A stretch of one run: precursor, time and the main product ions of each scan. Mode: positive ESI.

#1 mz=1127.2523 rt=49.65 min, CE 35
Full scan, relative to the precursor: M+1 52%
picco 627.3997: 211; picco 684.0727: 279; picco 709.5454: 159; picco 762.1807: 307; picco 861.1804: 220;
picco 890.7461: 116; picco 935.2273: 126; picco 1004.7797: 845; picco 1011.0312: 678; picco 1028.8405: 710;
picco 1074.5546: 168; picco 1093.4124: 464; picco 1108.8322: 261; picco 1115.6113: 1000

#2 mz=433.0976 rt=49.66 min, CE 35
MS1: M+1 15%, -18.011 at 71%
picco 270.9109: 1000; picco 274.9781: 196; picco 293.2659: 202; picco 336.8134: 119; picco 343.2467: 477;
picco 363.3359: 141; picco 381.1225: 75; picco 383.1621: 240; picco 386.4499: 547; picco 387.1856: 290;
picco 403.4913: 510; picco 419.3525: 211

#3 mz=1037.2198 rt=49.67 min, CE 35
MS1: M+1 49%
picco 454.4756: 328; picco 536.2112: 169; picco 539.2216: 253; picco 585.3417: 137; picco 671.4735: 63;
picco 685.7018: 213; picco 819.1118: 112; picco 909.1152: 344; picco 924.4993: 287; picco 928.2751: 202;
picco 961.9674: 195; picco 1021.5956: 1000

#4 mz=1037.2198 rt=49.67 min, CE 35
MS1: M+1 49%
picco 450.0203: 59; picco 767.7244: 333; picco 785.3266: 250; picco 845.3102: 409; picco 863.1709: 374;
picco 865.0469: 330; picco 909.4076: 743; picco 920.1050: 574; picco 952.2080: 548; picco 954.7665: 1000;
picco 991.5364: 130

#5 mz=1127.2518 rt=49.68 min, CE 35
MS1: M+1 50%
picco 597.2737: 98; picco 631.2502: 112; picco 652.7236: 308; picco 673.2788: 348; picco 707.3052: 148;
picco 788.5815: 103; picco 793.1838: 135; picco 795.3382: 96; picco 796.1472: 181; picco 872.5822: 271;
picco 891.3099: 250; picco 892.6669: 683; picco 919.2908: 173; picco 941.0818: 731; picco 974.6899: 370;
picco 982.6301: 1000; picco 995.2977: 108; picco 996.2341: 234; picco 1004.5437: 359; picco 1060.9459: 123;
picco 1082.4774: 92; picco 1085.9282: 483

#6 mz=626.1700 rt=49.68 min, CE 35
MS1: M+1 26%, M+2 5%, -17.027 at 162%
picco 181.0981: 220; picco 361.0844: 142; picco 376.1907: 253; picco 378.7278: 173; picco 411.2388: 111;
picco 415.1402: 459; picco 461.6599: 264; picco 481.2726: 95; picco 511.0066: 78; picco 541.1225: 147;
picco 552.0319: 226; picco 562.9374: 91; picco 580.2843: 87; picco 584.3290: 152; picco 585.2100: 591;
picco 585.9349: 212; picco 589.8988: 104; picco 590.9747: 1000; picco 594.1824: 129; picco 603.4547: 204;
picco 608.3335: 963; picco 609.1292: 634

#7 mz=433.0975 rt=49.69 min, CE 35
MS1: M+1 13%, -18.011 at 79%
picco 188.1146: 65; picco 246.2700: 66; picco 271.1842: 1000; picco 273.0746: 57; picco 275.0497: 45;
picco 288.2357: 27; picco 311.2400: 32; picco 351.3126: 31; picco 369.3646: 32; picco 383.0661: 27;
picco 387.1253: 23; picco 396.8131: 86; picco 401.2295: 97; picco 415.1951: 185

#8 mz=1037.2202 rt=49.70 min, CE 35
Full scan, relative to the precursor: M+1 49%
picco 339.0070: 120; picco 420.0491: 79; picco 531.2398: 143; picco 653.7537: 299; picco 696.2338: 51;
picco 787.9277: 63; picco 790.0450: 115; picco 881.4139: 248; picco 908.9108: 1000; picco 910.2058: 309;
picco 994.0754: 299; picco 1000.9467: 701; picco 1005.0776: 429

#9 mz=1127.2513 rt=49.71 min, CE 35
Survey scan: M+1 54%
picco 651.9724: 196; picco 741.5270: 225; picco 755.6705: 175; picco 860.9663: 646; picco 872.6104: 144;
picco 873.3312: 363; picco 879.0850: 165; picco 904.7426: 165; picco 913.3966: 134; picco 925.5367: 364;
picco 965.7819: 181; picco 978.3718: 230; picco 979.9241: 291; picco 1061.2549: 1000; picco 1061.9825: 154;
picco 1062.9840: 184; picco 1083.0074: 198; picco 1084.1628: 274; picco 1098.1537: 520; picco 1103.6912: 404;
picco 1108.1183: 132; picco 1109.6031: 341

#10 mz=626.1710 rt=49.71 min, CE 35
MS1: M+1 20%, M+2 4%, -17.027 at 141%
picco 246.2311: 116; picco 376.9623: 65; picco 380.7746: 51; picco 411.0314: 151; picco 414.9993: 187;
picco 420.2456: 86; picco 446.1933: 169; picco 497.4753: 157; picco 498.5453: 88; picco 517.4621: 117;
picco 527.1930: 131; picco 541.1947: 78; picco 549.4647: 77; picco 564.2746: 55; picco 584.9185: 278;
picco 585.8998: 112; picco 589.4395: 183; picco 590.9261: 1000; picco 607.8941: 391; picco 608.9964: 217;
picco 612.4761: 166; picco 616.4286: 61

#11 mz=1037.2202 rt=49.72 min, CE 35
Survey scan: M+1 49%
picco 606.3718: 191; picco 663.4938: 110; picco 787.1887: 292; picco 801.9117: 60; picco 832.2101: 92;
picco 869.6702: 132; picco 872.7181: 517; picco 904.2845: 91; picco 905.1112: 475; picco 909.8451: 722;
picco 910.9535: 342; picco 946.3484: 1000; picco 1020.4707: 348

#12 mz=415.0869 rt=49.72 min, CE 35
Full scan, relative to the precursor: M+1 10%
picco 152.9482: 27; picco 180.9844: 1000; picco 295.1104: 43; picco 319.3098: 25; picco 349.2674: 60;
picco 361.1978: 25; picco 379.2993: 85; picco 397.2670: 186

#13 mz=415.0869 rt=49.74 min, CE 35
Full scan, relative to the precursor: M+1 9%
picco 152.8890: 34; picco 181.0540: 1000; picco 319.3568: 30; picco 349.2085: 48; picco 379.2091: 43;
picco 397.1780: 123

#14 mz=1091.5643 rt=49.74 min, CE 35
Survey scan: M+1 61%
picco 298.1972: 85; picco 341.0600: 54; picco 409.0752: 124; picco 462.9198: 79; picco 468.9398: 77;
picco 487.1794: 229; picco 573.0552: 208; picco 594.9919: 680; picco 615.1571: 54; picco 619.0717: 74;
picco 690.3264: 59; picco 691.1226: 60; picco 799.1008: 112; picco 842.1036: 192; picco 842.9508: 1000;
picco 909.1382: 71; picco 951.0554: 135; picco 987.2993: 366; picco 1003.2070: 77; picco 1005.3538: 358;
picco 1046.7803: 146; picco 1073.2286: 334

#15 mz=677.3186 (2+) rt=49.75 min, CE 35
picco 453.5706: 499; picco 456.3844: 182; picco 515.5856: 131; picco 557.2958: 720; picco 584.1791: 1000;
picco 659.1566: 703; picco 859.5007: 536; picco 963.3810: 514

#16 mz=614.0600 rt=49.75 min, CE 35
picco 572.2332: 171; picco 573.0218: 1000; picco 589.9689: 69; picco 590.9044: 52

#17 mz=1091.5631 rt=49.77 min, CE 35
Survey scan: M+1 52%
picco 427.1014: 65; picco 456.8680: 105; picco 468.5562: 104; picco 469.4497: 75; picco 480.8924: 107;
picco 487.2917: 152; picco 493.4324: 83; picco 519.2465: 112; picco 572.9745: 461; picco 590.3176: 91;
picco 595.0911: 279; picco 599.6462: 68; picco 799.1074: 333; picco 807.1766: 124; picco 843.1395: 826;
picco 885.4146: 134; picco 919.3667: 80; picco 1002.6326: 106; picco 1003.5398: 205; picco 1004.9865: 1000;
picco 1046.7384: 123; picco 1047.3606: 153

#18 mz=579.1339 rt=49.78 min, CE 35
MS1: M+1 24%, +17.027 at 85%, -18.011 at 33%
picco 195.0268: 113; picco 273.1749: 523; picco 278.9058: 51; picco 297.1194: 220; picco 310.7305: 57;
picco 315.1740: 72; picco 367.2786: 68; picco 381.2645: 86; picco 411.0550: 107; picco 440.9896: 130;
picco 494.1942: 66; picco 525.4141: 40; picco 543.2921: 568; picco 547.8555: 190; picco 555.0962: 107;
picco 560.4495: 107; picco 561.2707: 1000

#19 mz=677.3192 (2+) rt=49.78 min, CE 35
picco 211.7603: 204; picco 285.3959: 350; picco 331.2556: 715; picco 508.7771: 375; picco 522.3541: 116;
picco 543.2153: 253; picco 551.3443: 412; picco 566.7823: 724; picco 605.0515: 619; picco 617.1689: 197;
picco 631.2121: 103; picco 659.4411: 1000; picco 719.6810: 703; picco 975.0189: 442; picco 1172.3694: 805

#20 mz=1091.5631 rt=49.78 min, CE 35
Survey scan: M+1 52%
picco 488.1618: 78; picco 573.0657: 235; picco 573.9581: 275; picco 595.1658: 291; picco 596.0436: 336;
picco 633.6588: 80; picco 638.6983: 91; picco 722.0813: 104; picco 799.8413: 202; picco 825.0292: 94;
picco 826.1545: 143; picco 842.7842: 254; picco 844.0582: 1000; picco 854.3920: 69; picco 886.2660: 187;
picco 909.0905: 92; picco 1004.4651: 114; picco 1006.0996: 722; picco 1031.4659: 86; picco 1048.2068: 249;
picco 1074.0679: 351; picco 1076.2321: 196

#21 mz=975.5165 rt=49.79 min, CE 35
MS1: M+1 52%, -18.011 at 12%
picco 389.3226: 227; picco 467.2994: 363; picco 543.2894: 277; picco 564.9089: 324; picco 615.3019: 869;
picco 621.2941: 277; picco 632.6135: 112; picco 701.5909: 112; picco 748.0888: 271; picco 810.8814: 526;
picco 812.9516: 239; picco 908.8978: 785; picco 931.2778: 327; picco 963.8730: 1000

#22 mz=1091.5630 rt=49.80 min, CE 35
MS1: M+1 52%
picco 325.2052: 58; picco 385.1717: 73; picco 432.9511: 74; picco 486.9667: 229; picco 573.1578: 594;
picco 594.8045: 497; picco 595.5441: 186; picco 636.7455: 102; picco 798.1098: 103; picco 799.1024: 186;
picco 841.1888: 94; picco 842.9520: 1000; picco 867.2478: 60; picco 885.3295: 100; picco 904.1083: 104;
picco 942.9829: 94; picco 960.9733: 219; picco 986.9508: 63; picco 1005.1348: 967; picco 1037.0103: 75;
picco 1046.9304: 517; picco 1072.9423: 351

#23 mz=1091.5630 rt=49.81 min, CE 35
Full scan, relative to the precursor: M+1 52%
picco 326.2531: 110; picco 342.9817: 70; picco 422.3098: 84; picco 573.1130: 386; picco 574.1537: 362;
picco 595.2679: 89; picco 660.6292: 101; picco 704.4207: 132; picco 758.2180: 157; picco 800.0612: 198;
picco 842.0913: 147; picco 843.3677: 141; picco 844.0942: 1000; picco 886.2667: 182; picco 890.4083: 127;
picco 908.4701: 98; picco 962.0347: 100; picco 986.4365: 233; picco 1004.0476: 70; picco 1005.9702: 848;
picco 1007.1134: 137; picco 1074.1584: 122

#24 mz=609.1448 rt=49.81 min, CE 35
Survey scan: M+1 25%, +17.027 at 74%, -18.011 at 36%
picco 159.0508: 143; picco 302.3465: 469; picco 364.0117: 644; picco 451.6919: 117; picco 452.5392: 413;
picco 501.3748: 240; picco 515.5704: 170; picco 531.0458: 203; picco 543.1862: 1000; picco 567.2355: 427;
picco 567.9962: 219; picco 573.5372: 681; picco 576.2670: 130; picco 577.3864: 561; picco 591.1481: 280

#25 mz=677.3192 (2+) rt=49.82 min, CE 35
picco 411.4172: 370; picco 426.9335: 434; picco 497.5160: 464; picco 514.4171: 460; picco 518.9201: 967;
picco 520.9922: 427; picco 543.3853: 485; picco 553.1810: 370; picco 561.2066: 535; picco 591.1462: 575;
picco 608.5038: 591; picco 611.3617: 760; picco 615.4697: 775; picco 631.2177: 832; picco 645.5514: 812;
picco 658.8853: 734; picco 814.0678: 377; picco 816.8431: 447; picco 829.6644: 812; picco 835.9673: 400;
picco 950.2637: 1000; picco 1011.4623: 534

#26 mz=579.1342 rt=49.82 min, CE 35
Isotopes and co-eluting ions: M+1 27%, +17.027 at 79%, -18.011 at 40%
picco 177.1641: 110; picco 178.0737: 54; picco 194.8823: 288; picco 273.1816: 883; picco 279.1307: 81;
picco 315.0986: 336; picco 331.0364: 70; picco 381.1613: 135; picco 387.2675: 64; picco 413.1995: 64;
picco 416.4664: 68; picco 417.2271: 90; picco 423.4130: 49; picco 481.4125: 52; picco 489.1592: 119;
picco 497.5366: 63; picco 516.5126: 77; picco 532.2786: 48; picco 543.0397: 1000; picco 547.1809: 66;
picco 560.8270: 982; picco 569.1311: 91

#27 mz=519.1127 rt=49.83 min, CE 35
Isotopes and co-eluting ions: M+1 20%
picco 153.0432: 21; picco 271.0980: 552; picco 272.0851: 691; picco 273.0674: 1000; picco 297.1251: 34;
picco 315.1223: 118; picco 339.0903: 50; picco 381.2123: 61; picco 383.1652: 22; picco 434.1192: 88;
picco 435.1956: 40; picco 485.1606: 110; picco 502.3611: 30; picco 503.1248: 193

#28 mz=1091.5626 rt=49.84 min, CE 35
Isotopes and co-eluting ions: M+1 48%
picco 324.9124: 183; picco 397.2375: 157; picco 408.9861: 159; picco 487.1425: 144; picco 488.4356: 206;
picco 572.7540: 201; picco 573.7189: 174; picco 574.4786: 185; picco 595.0618: 232; picco 692.1135: 188;
picco 740.3688: 165; picco 842.1256: 131; picco 843.1089: 445; picco 844.1948: 1000; picco 927.6522: 133;
picco 962.4749: 158; picco 963.9425: 148; picco 1005.9015: 885; picco 1048.2600: 167; picco 1066.8025: 166;
picco 1074.1615: 578; picco 1076.1071: 397

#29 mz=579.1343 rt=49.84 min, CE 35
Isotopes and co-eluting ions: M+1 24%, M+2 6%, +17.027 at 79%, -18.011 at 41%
picco 177.0458: 99; picco 190.9362: 58; picco 271.1692: 106; picco 273.1990: 696; picco 315.1356: 230;
picco 319.2975: 75; picco 331.0790: 125; picco 339.0374: 164; picco 381.3145: 77; picco 399.2800: 195;
picco 410.0883: 70; picco 416.0792: 66; picco 417.2870: 116; picco 423.5204: 60; picco 454.7079: 91;
picco 481.1459: 56; picco 525.1525: 194; picco 536.0626: 55; picco 543.1422: 1000; picco 547.2442: 119;
picco 560.3617: 367; picco 561.0828: 806

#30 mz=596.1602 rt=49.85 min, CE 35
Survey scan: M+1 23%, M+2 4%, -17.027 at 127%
picco 177.0367: 100; picco 182.2046: 78; picco 339.3132: 48; picco 341.1830: 102; picco 357.1725: 47;
picco 359.0245: 196; picco 385.0288: 187; picco 396.1810: 47; picco 410.7809: 107; picco 433.2873: 115;
picco 446.4477: 81; picco 465.9196: 69; picco 509.6071: 52; picco 514.5140: 56; picco 536.5427: 66;
picco 549.6498: 79; picco 559.2423: 136; picco 560.8426: 1000; picco 567.0289: 65; picco 576.4894: 148;
picco 578.0349: 824; picco 578.8860: 568

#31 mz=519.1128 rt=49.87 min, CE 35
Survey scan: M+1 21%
picco 271.0752: 1000; picco 433.0876: 68

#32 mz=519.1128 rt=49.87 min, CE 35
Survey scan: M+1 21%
picco 271.1198: 419; picco 272.1008: 634; picco 273.0849: 1000; picco 297.2073: 46; picco 315.1700: 84;
picco 339.2179: 56; picco 381.2495: 69; picco 434.0730: 68; picco 435.1083: 29; picco 467.0756: 21;
picco 485.1360: 124; picco 502.2168: 24; picco 503.2064: 183

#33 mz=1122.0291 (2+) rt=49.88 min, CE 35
picco 909.4612: 137; picco 991.1642: 325; picco 999.9318: 515; picco 1004.3754: 250; picco 1047.5293: 592;
picco 1056.3468: 1000; picco 1343.5958: 146; picco 1457.5449: 151; picco 1835.6971: 144; picco 1857.3160: 136;
picco 1908.3572: 340; picco 1928.7687: 765; picco 1936.8850: 165; picco 1948.8112: 189; picco 1949.9677: 250;
picco 1951.1527: 152; picco 1967.4259: 794; picco 1981.8767: 443; picco 1990.0929: 150; picco 1992.7903: 457;
picco 1996.2883: 134; picco 1998.9464: 145

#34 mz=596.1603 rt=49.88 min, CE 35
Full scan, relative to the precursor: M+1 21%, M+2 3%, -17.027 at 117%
picco 177.0364: 195; picco 316.9644: 65; picco 331.0752: 21; picco 339.2133: 56; picco 359.2349: 66;
picco 385.0684: 192; picco 403.0806: 66; picco 419.1529: 53; picco 520.3347: 75; picco 534.1556: 21;
picco 541.3150: 39; picco 551.3907: 45; picco 558.3243: 168; picco 560.9145: 1000; picco 564.5823: 21;
picco 572.1710: 129; picco 578.5983: 676; picco 580.8066: 38; picco 586.8186: 129

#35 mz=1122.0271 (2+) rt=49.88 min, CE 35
picco 987.5747: 23; picco 990.0193: 43; picco 1181.8033: 35; picco 1240.7371: 28; picco 1828.9167: 28;
picco 1829.5211: 56; picco 1875.6031: 29; picco 1883.7435: 28; picco 1893.5989: 25; picco 1898.7853: 104;
picco 1925.8275: 23; picco 1937.5282: 172; picco 1940.2743: 27; picco 1949.5609: 30; picco 1957.8855: 26;
picco 1960.4866: 50; picco 1963.5520: 1000; picco 1969.0372: 180; picco 1981.6083: 329; picco 1984.3552: 83;
picco 1987.1327: 34; picco 1998.3317: 551

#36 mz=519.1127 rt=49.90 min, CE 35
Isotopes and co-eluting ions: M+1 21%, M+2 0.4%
picco 271.0703: 1000; picco 433.0828: 64

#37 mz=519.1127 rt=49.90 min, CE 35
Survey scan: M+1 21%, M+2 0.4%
picco 153.0176: 21; picco 271.0343: 231; picco 272.1210: 356; picco 273.1683: 1000; picco 297.1052: 47;
picco 315.1618: 109; picco 339.1673: 48; picco 381.1863: 102; picco 383.1381: 32; picco 401.0665: 26;
picco 434.0272: 31; picco 435.1240: 23; picco 485.0611: 109; picco 503.1509: 219

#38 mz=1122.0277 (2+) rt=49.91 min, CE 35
picco 909.5000: 120; picco 987.4313: 126; picco 991.1429: 259; picco 999.9558: 477; picco 1004.4530: 201;
picco 1038.5840: 112; picco 1047.3965: 545; picco 1048.0129: 199; picco 1056.3833: 1000; picco 1103.9944: 123;
picco 1239.5764: 291; picco 1343.5228: 205; picco 1768.7108: 141; picco 1835.6868: 229; picco 1900.0214: 210;
picco 1957.4550: 402; picco 1964.4885: 168; picco 1966.4154: 114; picco 1976.2751: 179; picco 1978.0328: 172;
picco 1992.2548: 222; picco 1998.8436: 125

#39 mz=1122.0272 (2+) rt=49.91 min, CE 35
picco 878.1886: 44; picco 890.0195: 54; picco 990.0924: 120; picco 1047.6194: 44; picco 1797.0065: 94;
picco 1917.1466: 69; picco 1928.4840: 112; picco 1940.8156: 199; picco 1943.9720: 51; picco 1954.0341: 78;
picco 1957.1808: 158; picco 1958.7087: 124; picco 1960.0681: 332; picco 1961.2889: 181; picco 1967.6316: 305;
picco 1981.9213: 51; picco 1984.3307: 1000; picco 1987.8448: 280; picco 1991.0736: 236; picco 1992.5470: 116;
picco 1995.2157: 112; picco 1996.2760: 813

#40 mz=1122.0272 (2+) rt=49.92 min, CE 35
picco 909.8121: 93; picco 987.5127: 98; picco 991.2959: 214; picco 991.9316: 91; picco 999.7524: 108;
picco 1000.3975: 344; picco 1004.4771: 134; picco 1039.6771: 137; picco 1047.9941: 343; picco 1056.9608: 1000;
picco 1240.6704: 232; picco 1343.5221: 117; picco 1826.5769: 174; picco 1836.7888: 246; picco 1941.9945: 94;
picco 1956.3712: 118; picco 1964.6017: 143; picco 1965.7555: 517; picco 1969.5999: 224; picco 1991.1731: 283;
picco 1994.6788: 577; picco 1999.6018: 129

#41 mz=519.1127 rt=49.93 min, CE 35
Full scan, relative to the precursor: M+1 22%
picco 271.0728: 1000; picco 433.1099: 49

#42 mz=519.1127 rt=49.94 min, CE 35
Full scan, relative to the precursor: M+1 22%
picco 271.1148: 1000; picco 272.0978: 473; picco 433.0466: 61; picco 434.1201: 40

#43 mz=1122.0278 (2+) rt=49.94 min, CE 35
picco 900.3606: 76; picco 985.6769: 61; picco 987.3844: 68; picco 990.9030: 157; picco 999.9425: 442;
picco 1004.3970: 88; picco 1038.9662: 103; picco 1047.6040: 344; picco 1056.4396: 773; picco 1239.6516: 124;
picco 1343.1198: 75; picco 1672.6490: 76; picco 1768.7546: 130; picco 1835.5881: 188; picco 1881.9867: 70;
picco 1930.5807: 61; picco 1946.5385: 154; picco 1962.6775: 80; picco 1986.7639: 1000; picco 1997.0072: 101;
picco 1998.0126: 134; picco 1998.9655: 228

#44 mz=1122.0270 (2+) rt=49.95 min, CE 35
picco 989.9017: 47; picco 1064.6941: 46; picco 1888.5945: 72; picco 1893.6003: 44; picco 1909.6195: 403;
picco 1921.3612: 68; picco 1922.8259: 42; picco 1925.8864: 44; picco 1927.9236: 62; picco 1965.9954: 57;
picco 1967.8450: 64; picco 1971.3591: 48; picco 1974.1331: 29; picco 1975.5245: 58; picco 1976.4490: 114;
picco 1979.2424: 292; picco 1993.2610: 59; picco 1994.1964: 32; picco 1996.1862: 31; picco 1997.9652: 44;
picco 1999.1622: 1000; picco 1999.9659: 107

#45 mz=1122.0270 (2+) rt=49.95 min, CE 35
picco 900.4728: 148; picco 987.3850: 67; picco 990.6377: 66; picco 991.4316: 164; picco 1000.2800: 586;
picco 1004.3511: 133; picco 1005.4740: 67; picco 1039.2161: 115; picco 1047.9779: 741; picco 1056.7511: 1000;
picco 1104.1128: 83; picco 1104.9153: 146; picco 1239.6301: 162; picco 1240.5973: 98; picco 1343.4922: 125;
picco 1344.5660: 94; picco 1835.6002: 125; picco 1836.5778: 149; picco 1948.0016: 271; picco 1950.7755: 67;
picco 1997.1598: 104; picco 1999.7340: 88

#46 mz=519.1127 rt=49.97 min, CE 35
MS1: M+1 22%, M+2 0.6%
picco 271.1181: 1000; picco 272.1193: 334; picco 433.0144: 56; picco 434.0501: 24

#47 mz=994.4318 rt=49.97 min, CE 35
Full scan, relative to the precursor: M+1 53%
picco 562.2200: 35; picco 588.3567: 73; picco 606.1430: 143; picco 623.0422: 38; picco 786.2448: 33;
picco 790.2156: 28; picco 958.4487: 55; picco 966.4099: 21; picco 976.3601: 1000

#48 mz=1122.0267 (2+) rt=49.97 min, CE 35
picco 909.7302: 102; picco 991.6050: 221; picco 1000.3060: 544; picco 1004.5033: 99; picco 1038.8689: 74;
picco 1047.5948: 110; picco 1048.2598: 337; picco 1056.8495: 1000; picco 1104.6125: 140; picco 1239.6589: 138;
picco 1240.6917: 123; picco 1343.3839: 71; picco 1344.5521: 75; picco 1769.7913: 98; picco 1836.7458: 132;
picco 1966.8381: 469; picco 1973.2618: 143; picco 1980.3636: 160; picco 1986.6716: 174; picco 1995.3630: 99;
picco 1997.3547: 86; picco 1999.6501: 94

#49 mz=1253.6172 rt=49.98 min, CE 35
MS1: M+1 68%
picco 622.2328: 335; picco 768.9482: 583; picco 816.5779: 849; picco 927.1356: 276; picco 1183.7633: 1000

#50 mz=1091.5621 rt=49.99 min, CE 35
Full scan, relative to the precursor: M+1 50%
picco 572.7335: 101; picco 574.9443: 113; picco 596.7532: 126; picco 613.9611: 247; picco 845.1348: 1000;
picco 849.5128: 122; picco 887.0073: 252; picco 921.3597: 96; picco 928.2267: 272; picco 929.5133: 74;
picco 1007.0562: 683; picco 1057.9867: 137

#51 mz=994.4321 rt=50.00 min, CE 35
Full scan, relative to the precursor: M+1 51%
picco 562.3466: 26; picco 588.2711: 90; picco 606.0183: 93; picco 623.1875: 52; picco 786.5103: 26;
picco 958.2994: 48; picco 966.4115: 23; picco 976.3982: 1000

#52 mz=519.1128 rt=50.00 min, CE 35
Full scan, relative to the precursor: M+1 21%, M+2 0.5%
picco 271.1043: 1000; picco 272.1010: 349; picco 432.9896: 51

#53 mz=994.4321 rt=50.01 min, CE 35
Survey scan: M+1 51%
picco 505.2153: 23; picco 562.3636: 48; picco 588.2695: 111; picco 589.3658: 57; picco 605.4337: 24;
picco 606.2571: 134; picco 607.2394: 40; picco 623.3102: 55; picco 624.2067: 22; picco 689.4365: 23;
picco 786.2220: 50; picco 787.2676: 28; picco 790.2047: 24; picco 949.3706: 21; picco 955.5424: 20;
picco 958.2504: 46; picco 959.3290: 42; picco 966.6412: 39; picco 976.4131: 1000; picco 977.4512: 928;
picco 984.2153: 21

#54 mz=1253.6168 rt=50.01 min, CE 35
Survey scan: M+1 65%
picco 351.2887: 131; picco 669.2217: 219; picco 768.5615: 178; picco 878.7771: 187; picco 943.9056: 394;
picco 946.6891: 798; picco 978.7393: 298; picco 995.8640: 1000; picco 1043.8926: 184; picco 1060.8472: 111;
picco 1067.4430: 552; picco 1090.7169: 217; picco 1109.7092: 397; picco 1123.5149: 405; picco 1155.5188: 228;
picco 1156.6206: 489

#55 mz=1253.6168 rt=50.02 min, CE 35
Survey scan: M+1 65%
picco 597.4444: 304; picco 861.6171: 62; picco 875.0691: 208; picco 909.0034: 782; picco 930.6975: 127;
picco 944.4918: 110; picco 975.6289: 81; picco 1043.8729: 186; picco 1081.9902: 260; picco 1091.4093: 647;
picco 1129.8632: 149; picco 1138.3271: 487; picco 1142.8564: 694; picco 1144.5371: 207; picco 1228.5940: 1000

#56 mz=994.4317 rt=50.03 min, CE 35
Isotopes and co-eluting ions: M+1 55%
picco 562.3264: 28; picco 570.3936: 20; picco 588.3481: 91; picco 606.2984: 86; picco 623.0465: 39;
picco 786.3617: 32; picco 948.3123: 21; picco 958.3818: 49; picco 976.4103: 1000

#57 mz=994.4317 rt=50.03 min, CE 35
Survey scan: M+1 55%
picco 562.3688: 57; picco 588.3323: 92; picco 589.3688: 20; picco 605.3823: 38; picco 606.2471: 135;
picco 623.1031: 59; picco 786.2097: 46; picco 790.3693: 26; picco 948.4098: 22; picco 958.3430: 66;
picco 959.2325: 26; picco 976.3923: 1000; picco 977.4017: 457

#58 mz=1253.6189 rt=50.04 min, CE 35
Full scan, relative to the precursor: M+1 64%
picco 371.1342: 121; picco 473.2885: 259; picco 476.8309: 145; picco 668.6309: 66; picco 711.6248: 121;
picco 750.2375: 89; picco 781.6429: 104; picco 820.6052: 213; picco 895.7650: 66; picco 913.3998: 247;
picco 1060.6470: 405; picco 1173.6097: 481; picco 1174.4283: 240; picco 1181.4653: 1000; picco 1184.2128: 317;
picco 1209.4308: 438; picco 1227.9752: 189

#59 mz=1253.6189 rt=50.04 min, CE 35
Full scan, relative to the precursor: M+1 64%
picco 676.4182: 181; picco 960.7024: 103; picco 1006.6052: 171; picco 1126.9458: 191; picco 1129.4034: 152;
picco 1173.8208: 200; picco 1182.4862: 535; picco 1200.5585: 535; picco 1239.5715: 1000

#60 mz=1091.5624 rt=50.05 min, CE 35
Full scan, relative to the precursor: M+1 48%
picco 468.7382: 160; picco 487.0684: 326; picco 488.9110: 189; picco 493.0981: 317; picco 503.9702: 231;
picco 512.1610: 174; picco 555.2611: 197; picco 596.9457: 956; picco 639.1562: 987; picco 736.9489: 394;
picco 783.3552: 244; picco 799.9627: 182; picco 801.5285: 422; picco 803.3699: 408; picco 844.9697: 425;
picco 886.7885: 246; picco 919.2837: 331; picco 989.2045: 190; picco 1006.9479: 967; picco 1027.7197: 437;
picco 1049.2655: 1000; picco 1075.4956: 181

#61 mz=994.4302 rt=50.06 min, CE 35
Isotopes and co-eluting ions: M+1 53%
picco 544.2628: 20; picco 562.2128: 42; picco 563.3316: 21; picco 588.3269: 101; picco 589.3759: 27;
picco 605.6517: 36; picco 606.3110: 163; picco 607.2012: 43; picco 623.0925: 70; picco 786.2960: 45;
picco 949.1232: 25; picco 958.4224: 49; picco 959.5984: 29; picco 976.4052: 1000; picco 977.4220: 750

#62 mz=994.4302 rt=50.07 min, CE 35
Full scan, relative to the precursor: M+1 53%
picco 562.2864: 23; picco 563.4353: 28; picco 588.4655: 34; picco 589.3782: 51; picco 606.3404: 43;
picco 607.2216: 64; picco 624.1510: 31; picco 787.3866: 28; picco 949.3264: 33; picco 959.3104: 56;
picco 960.4404: 24; picco 967.3635: 24; picco 977.4146: 1000; picco 978.4163: 253

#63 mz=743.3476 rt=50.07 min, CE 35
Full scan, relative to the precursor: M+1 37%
picco 396.0947: 164; picco 399.1347: 121; picco 425.8230: 527; picco 440.2599: 306; picco 471.1333: 203;
picco 495.3623: 217; picco 524.7397: 244; picco 525.4022: 985; picco 537.0573: 130; picco 560.6054: 163;
picco 581.2533: 546; picco 611.8025: 270; picco 618.2012: 333; picco 620.6943: 587; picco 627.5439: 211;
picco 641.4071: 145; picco 656.9113: 152; picco 661.3918: 181; picco 686.5929: 151; picco 706.8630: 135;
picco 724.7520: 1000; picco 726.5499: 687

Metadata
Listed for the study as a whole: food metagenome, blank sample
Mass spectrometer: LTQ-FT (Thermo Fisher Scientific)
Sample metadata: food: Tofu; organism: food metagenome
Title: Untargeted metabolome analysis of foods using LC-MS (1)
